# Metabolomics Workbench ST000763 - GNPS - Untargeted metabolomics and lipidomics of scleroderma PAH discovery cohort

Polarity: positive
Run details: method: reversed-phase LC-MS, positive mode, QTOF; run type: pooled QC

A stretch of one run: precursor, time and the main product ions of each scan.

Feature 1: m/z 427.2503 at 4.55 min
++++, > 60 %:
427.2494
++, 5–25 %:
164.9837 178.9995 247.0604
+, ≤ 5 %:
88.1150 100.1142 101.1149 261.0768 263.0586 329.1348

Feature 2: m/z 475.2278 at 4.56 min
++++, > 60 %:
419.1627 475.2266
+++, 25–60 %:
418.1605
++, 5–25 %:
147.0195 335.1742 361.0927 362.0980 363.1021 417.1564
+, ≤ 5 %:
279.1126

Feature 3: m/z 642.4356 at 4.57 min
++++, > 60 %:
625.4080
+++, 25–60 %:
642.4333
++, 5–25 %:
119.0854 385.2922 487.3400 505.3500
+, ≤ 5 %:
239.2347 357.2621 491.3349

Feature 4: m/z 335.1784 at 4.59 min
++++, > 60 %:
335.1774
++, 5–25 %:
149.0237 159.0871 215.1457 223.0526 243.1756 271.2082 277.1353 279.1101
+, ≤ 5 %:
283.1519

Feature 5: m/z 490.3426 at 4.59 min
++++, > 60 %:
100.1135 473.3151
+++, 25–60 %:
361.1935
++, 5–25 %:
83.0883 305.1316 391.2854 417.2550
+, ≤ 5 %:
55.0573 149.0216 249.0692

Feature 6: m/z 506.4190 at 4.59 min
++++, > 60 %:
88.1126 506.4174
+++, 25–60 %:
88.0775 377.0937 433.1546 489.2123
++, 5–25 %:
116.1065 321.0266 418.1704
+, ≤ 5 %:
471.2280

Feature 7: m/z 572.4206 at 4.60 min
++++, > 60 %:
572.4230
++, 5–25 %:
100.1128 335.1783 361.1923 417.1560 417.2539 473.3148
+, ≤ 5 %:
279.1194 305.1286 417.1741

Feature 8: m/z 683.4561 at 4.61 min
++++, > 60 %:
623.3157
++, 5–25 %:
510.1881 511.1908 566.2451 567.2533 622.3128 624.4340
+, ≤ 5 %:
500.4424 509.1826 621.3185

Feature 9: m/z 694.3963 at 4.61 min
++++, > 60 %:
694.3978
++, 5–25 %:
74.0989 579.5289
+, ≤ 5 %:
509.1911 621.3091

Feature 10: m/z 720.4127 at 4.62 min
++++, > 60 %:
720.4114
+++, 25–60 %:
621.3098
++, 5–25 %:
100.1132
+, ≤ 5 %:
55.0578 83.0869 509.1848 565.2473 718.1134

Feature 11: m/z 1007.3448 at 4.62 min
++++, > 60 %:
617.1822 1007.3467
+++, 25–60 %:
616.1807 622.3322 895.2462 947.2231 951.2803
++, 5–25 %:
370.1978 895.2037 951.3173

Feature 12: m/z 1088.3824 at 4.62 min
++++, > 60 %:
616.1739
++, 5–25 %:
621.3062 643.3185 720.4164 1000.2762 1088.3707
+, ≤ 5 %:
451.4200 468.2706 468.4394

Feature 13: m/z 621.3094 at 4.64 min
++++, > 60 %:
621.3063
+++, 25–60 %:
509.1817 565.2441
++, 5–25 %:
215.1426 223.0509 271.2052 279.1138 335.1763 433.1527 453.1204

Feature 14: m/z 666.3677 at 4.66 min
++++, > 60 %:
621.3073 666.3646
++, 5–25 %:
509.1834 565.2448
+, ≤ 5 %:
335.1760 433.1525 453.1209

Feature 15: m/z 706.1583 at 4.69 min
++++, > 60 %:
357.0676 373.0988
+++, 25–60 %:
343.0156 359.0647 375.0953 431.0839 433.0842 447.1175 449.1150 671.1706

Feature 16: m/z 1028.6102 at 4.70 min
++++, > 60 %:
621.3079
+++, 25–60 %:
638.3343
++, 5–25 %:
565.2449 1028.6044
+, ≤ 5 %:
509.1849

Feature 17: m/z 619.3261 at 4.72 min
++++, > 60 %:
265.1046 281.0880 431.1471 560.1678 563.2449
+++, 25–60 %:
337.1614 478.4660 601.5102
++, 5–25 %:
337.1471

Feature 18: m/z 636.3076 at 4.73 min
++++, > 60 %:
619.2931
++, 5–25 %:
265.1015 337.1567 636.3146
+, ≤ 5 %:
281.1017 321.1619 505.4030 533.2343 589.2884 621.3132

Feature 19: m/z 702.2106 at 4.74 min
++++, > 60 %:
355.0691 371.1009 702.2111
+++, 25–60 %:
341.0173 429.0878 445.1191
++, 5–25 %:
223.0629 266.9985 281.0506 667.1738

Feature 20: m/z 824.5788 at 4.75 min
++++, > 60 %:
824.5709
+++, 25–60 %:
806.5651
++, 5–25 %:
184.0723
+, ≤ 5 %:
547.4607 665.5162 704.3015 720.3126 742.5621 764.3462 765.4888

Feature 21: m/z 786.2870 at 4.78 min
++++, > 60 %:
786.2874
++, 5–25 %:
100.1131 184.0730 613.0339 768.5535
+, ≤ 5 %:
462.9507 505.2281 524.9595 675.0664 691.0856

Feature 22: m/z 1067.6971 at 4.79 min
++++, > 60 %:
1067.6997
++, 5–25 %:
165.0905 429.3720 430.3749 1050.6743
+, ≤ 5 %:
166.0949 445.3904 446.3953 447.4031 720.4059

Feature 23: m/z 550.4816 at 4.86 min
++++, > 60 %:
550.4782
+++, 25–60 %:
88.1137
++, 5–25 %:
88.0759 100.1136 490.2475 490.2693 515.4241 533.4601
+, ≤ 5 %:
492.2946 507.3645

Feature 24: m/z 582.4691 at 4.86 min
++++, > 60 %:
413.3260 565.4077
+++, 25–60 %:
431.3340
++, 5–25 %:
129.0548 147.0646 547.3974 582.4658
+, ≤ 5 %:
88.0766 267.2706 547.5022

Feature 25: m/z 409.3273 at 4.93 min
++++, > 60 %:
149.0233 392.2892
+++, 25–60 %:
150.0261 409.3330
++, 5–25 %:
71.0897 167.0325 168.0356 280.1611 391.3465
+, ≤ 5 %:
113.1323

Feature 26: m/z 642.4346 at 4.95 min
++++, > 60 %:
625.4050
+++, 25–60 %:
642.4339
++, 5–25 %:
105.0703
+, ≤ 5 %:
385.2967 505.3356 505.3545 519.3333 625.3333

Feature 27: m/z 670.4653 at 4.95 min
++++, > 60 %:
670.4672
++, 5–25 %:
119.0871 385.3049 519.3586 519.3849 610.4179 625.3955 625.4303 653.4498 653.4828

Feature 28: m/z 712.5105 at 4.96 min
++++, > 60 %:
712.5047
++, 5–25 %:
88.1123
+, ≤ 5 %:
88.0787 105.0708 119.0840 184.0741 313.2702 529.4096 625.3950 652.3328

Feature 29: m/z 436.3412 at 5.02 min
++++, > 60 %:
149.0232 391.2834 436.3389
++, 5–25 %:
71.0882 167.0350 261.1476 279.1613 406.2209 419.3117
+, ≤ 5 %:
113.1306

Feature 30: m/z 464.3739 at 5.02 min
++++, > 60 %:
464.3782
+++, 25–60 %:
74.0984
++, 5–25 %:
321.1855 343.0143 365.2188 404.3490 417.3169 429.3760 446.3732 447.1211
